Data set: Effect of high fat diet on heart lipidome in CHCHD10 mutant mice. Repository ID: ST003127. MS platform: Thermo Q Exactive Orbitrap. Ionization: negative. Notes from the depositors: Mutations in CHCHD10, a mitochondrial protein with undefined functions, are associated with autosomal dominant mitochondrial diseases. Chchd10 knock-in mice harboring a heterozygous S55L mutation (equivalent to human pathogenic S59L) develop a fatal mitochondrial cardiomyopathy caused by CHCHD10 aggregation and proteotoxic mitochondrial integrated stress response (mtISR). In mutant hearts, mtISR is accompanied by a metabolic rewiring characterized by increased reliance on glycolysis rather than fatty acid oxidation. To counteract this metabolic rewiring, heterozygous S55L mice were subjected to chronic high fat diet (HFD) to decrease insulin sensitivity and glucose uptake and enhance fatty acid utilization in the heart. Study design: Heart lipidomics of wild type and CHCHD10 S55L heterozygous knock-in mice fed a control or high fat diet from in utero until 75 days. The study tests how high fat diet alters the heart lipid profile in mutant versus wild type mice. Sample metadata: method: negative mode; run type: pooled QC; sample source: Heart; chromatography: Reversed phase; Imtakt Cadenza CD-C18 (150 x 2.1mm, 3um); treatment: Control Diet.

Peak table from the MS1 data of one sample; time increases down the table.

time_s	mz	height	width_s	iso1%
1237	940.5624	9.8e4	15	66
1237	1263.7795	9.5e4	15	-
1237	1339.3193	8.7e4	8	101
1237	789.6214	8.5e4	10	-
1238	758.5705	7.0e5	12	43
1238	590.5497	4.7e5	12	48
1238	826.5607	1.2e5	18	-
1238	864.5701	1.1e5	6	-
1240	822.6011	4.8e5	15	54
1240	850.6094	2.4e5	12	-
1240	658.5450	1.4e5	12	-
1240	996.6156	1.2e5	10	-
1240	1007.7005	8.8e4	7	57
1241	886.6544	8.3e5	14	58
1241	928.6268	6.0e5	11	54
1241	877.6289	4.2e5	10	46
1241	777.6369	3.8e5	11	58
1241	993.6499	3.2e5	9	73
1241	808.5842	1.8e5	10	-
1241	692.3400	1.4e5	7	-
1241	695.5468	1.4e5	9	51
1241	1201.7658	9.9e4	20	-
1241	800.6193	8.4e4	7	76
1243	846.5638	8.2e5	8	54
1243	1383.8728	6.2e5	9	81
1243	688.5886	6.0e5	12	40
1243	796.5480	4.6e5	11	45
1243	942.6500	3.5e5	11	65
1243	1541.2366	2.9e5	8	102
1243	872.6839	2.5e5	11	56
1243	936.6692	2.2e5	10	73
1243	705.5793	2.1e5	9	44
1243	909.6435	1.7e5	9	-
1243	770.5325	1.7e5	10	51
1243	971.6525	1.6e5	11	88
1243	841.5715	1.3e5	11	-
1243	1371.1373	1.2e5	10	62
1243	650.9490	1.2e5	33	-
1243	944.7025	1.1e5	7	-
1243	1010.6385	1.1e5	7	-
1243	966.6648	1.0e5	9	-
1243	675.5355	9.2e4	10	-
1243	1559.1625	8.8e4	8	-
1243	790.5968	8.5e4	11	-
1243	1009.6243	8.0e4	6	-
1244	1591.2520	5.3e5	7	95
1244	998.7537	4.1e5	10	71
1244	851.6132	2.8e5	11	43
1244	941.6354	2.5e5	11	-
1244	902.6102	2.3e5	10	27
1244	987.6348	2.1e5	10	63
1244	214.4215	1.8e5	8	-
1244	965.6601	1.1e5	11	-
1244	1002.5998	9.5e4	6	-
1244	824.6014	9.2e4	10	-
1244	1166.7717	9.1e4	9	49
1244	214.6724	9.0e4	7	-
1246	870.6222	6.0e5	14	55
1246	910.6556	3.0e5	11	-
1246	1003.6065	1.0e5	6	-
1247	819.6603	1.8e5	12	71
1248	846.6662	3.3e5	9	-
1248	1515.2213	1.8e5	12	91
1248	640.5337	8.1e4	7	-
1249	1565.2351	3.3e5	8	82
1249	814.6405	2.9e5	8	39
1249	863.6869	2.5e5	9	60
1249	872.6221	1.8e5	11	51
1249	1382.0418	1.3e5	8	-
1250	831.0453	1.1e5	10	-
1250	892.6146	8.7e4	9	-
1251	207.9174	2.5e5	10	-
1251	750.5812	1.5e5	10	54
1251	974.7429	1.4e5	10	-
1251	831.5773	5.4e5	10	38
1251	831.5949	4.1e5	9	-
1251	961.6192	2.9e5	12	59
1251	883.6284	2.8e5	12	66
1251	883.6912	1.9e5	10	76
1251	1381.5407	1.3e5	9	-
1251	832.2946	1.2e5	8	-
1251	208.1682	1.2e5	9	-
1251	1018.5932	1.1e5	8	97
1251	969.6433	9.0e4	13	-
1251	1518.2363	8.9e4	11	-
1252	704.5615	4.9e5	7	36
1252	980.5940	9.8e4	7	-
1252	771.5783	1.1e5	5	-
1253	915.6239	3.5e5	19	-
1253	985.6268	8.5e4	15	-
1253	850.6541	5.9e5	16	27
1253	912.6707	3.0e5	11	-
1253	1567.2471	2.3e5	12	61
1253	979.5912	1.5e5	11	-
1253	976.5848	1.4e5	10	-
1253	294.1788	1.1e5	40	-
1253	798.5632	9.3e4	9	-
1253	988.2109	8.5e4	6	-
1254	916.6367	5.7e5	15	49
1254	972.7392	5.1e5	12	67
1254	894.6219	3.3e5	14	62
1254	1541.2383	2.0e5	7	-
1254	249.9780	1.5e5	99	-
1254	1543.2442	1.4e5	5	41
1254	1040.7257	1.4e5	14	-
1254	901.6542	6.8e5	12	26
1254	967.6343	5.9e5	13	47
1254	816.5915	1.9e5	10	43
1254	945.6388	1.8e5	14	72
1254	847.6057	1.7e5	7	-
1254	842.5936	8.3e4	5	75
1255	1215.7821	7.7e5	24	-
1255	1163.7504	6.7e5	19	63
1255	889.6181	3.4e5	14	49
1255	870.6667	2.5e5	8	66
1255	848.5797	1.9e5	10	-
1255	808.6131	1.5e5	9	-
1255	1035.6239	1.1e5	10	-
1255	1137.7351	9.9e4	8	70
1256	792.5920	1.7e5	11	59
1256	984.6245	1.4e5	13	-
1257	933.6286	1.1e5	14	48
1257	906.6096	9.0e4	10	52
1257	748.5264	8.6e4	12	-
1257	612.5580	5.6e5	9	46
1257	822.5668	4.1e5	10	42
1257	839.5549	1.6e5	10	-
1257	888.6603	1.4e5	11	-
1257	983.6103	8.9e4	11	-
1257	849.5863	8.3e4	6	-
1257	242.1758	8.3e4	27	-
1259	629.5482	3.6e5	9	44
1259	1192.7752	1.8e5	30	-
1259	890.5503	8.5e4	7	-
1260	830.6090	4.3e5	8	-
1260	1211.7489	3.0e5	19	69
1260	769.6237	2.5e5	11	55
1262	844.6532	4.9e5	10	44
1262	1413.3401	1.2e5	6	104
1263	866.5906	2.0e5	10	66
1263	692.5446	2.0e5	10	38
1263	738.5350	1.8e5	6	50
1263	946.6918	1.4e5	9	61
1263	1395.3461	1.3e5	9	133
1265	848.6172	5.0e5	8	41
1265	737.5956	1.6e5	13	54
1265	1024.7376	1.2e5	10	81
1265	830.5446	1.1e5	8	-
1265	835.5826	1.0e5	7	54
1265	862.5527	9.8e4	11	81
1265	1216.7853	5.8e5	23	45
1265	872.5791	3.7e5	9	52
1265	857.5666	2.3e5	9	62
1265	889.5690	2.0e5	9	-
1265	814.5577	1.7e5	9	58
1265	1050.7542	9.4e4	7	67
1266	840.5749	6.0e5	10	60
1266	726.5810	3.7e5	9	49
1266	673.5733	3.0e5	16	47
1266	676.5884	3.0e5	11	46
1266	907.6948	2.3e5	12	80
1266	908.5616	1.5e5	7	55
1266	646.5553	1.4e5	16	52
1266	693.5796	1.3e5	7	-
1266	578.5516	1.3e5	10	48
1266	831.5524	1.2e5	6	-
1266	1238.7653	1.1e5	15	90
1266	824.5752	8.0e4	14	-
1266	656.5841	6.5e5	11	-
1266	1463.9587	3.2e5	21	102
1266	1337.1454	1.1e5	6	102
1267	743.6077	2.7e5	10	-
1267	763.6101	2.0e5	15	-
1267	1031.7329	1.5e5	14	54
1267	995.6645	8.8e4	15	-
1268	927.6782	3.5e5	9	47
1268	564.5551	2.2e5	8	-
1268	609.1593	1.9e5	7	40
1268	848.5795	1.8e5	11	65
1268	635.8825	1.1e5	19	-
1268	722.5435	1.1e5	6	-
1268	1447.9659	8.8e4	6	-
1268	622.5355	8.5e4	10	-
1269	822.6018	8.6e5	9	56
1269	750.6363	7.3e5	11	56
1269	832.6102	7.1e5	29	-
1269	1004.7260	5.0e5	8	56
1269	657.5866	3.2e5	11	-
1269	875.7280	2.4e5	8	52
1269	768.5495	1.9e5	3	-
1269	889.7438	1.7e5	9	78
1269	1237.7636	1.4e5	21	-
1269	759.5477	1.3e5	6	-
1269	1065.9948	1.3e5	163	-
1269	890.5875	9.6e4	7	-
1269	1036.7515	9.5e4	6	-
1269	827.5640	9.1e4	5	-
1269	856.6025	8.9e4	4	-
1269	858.7403	8.7e4	11	-
1269	857.7394	8.6e4	9	-
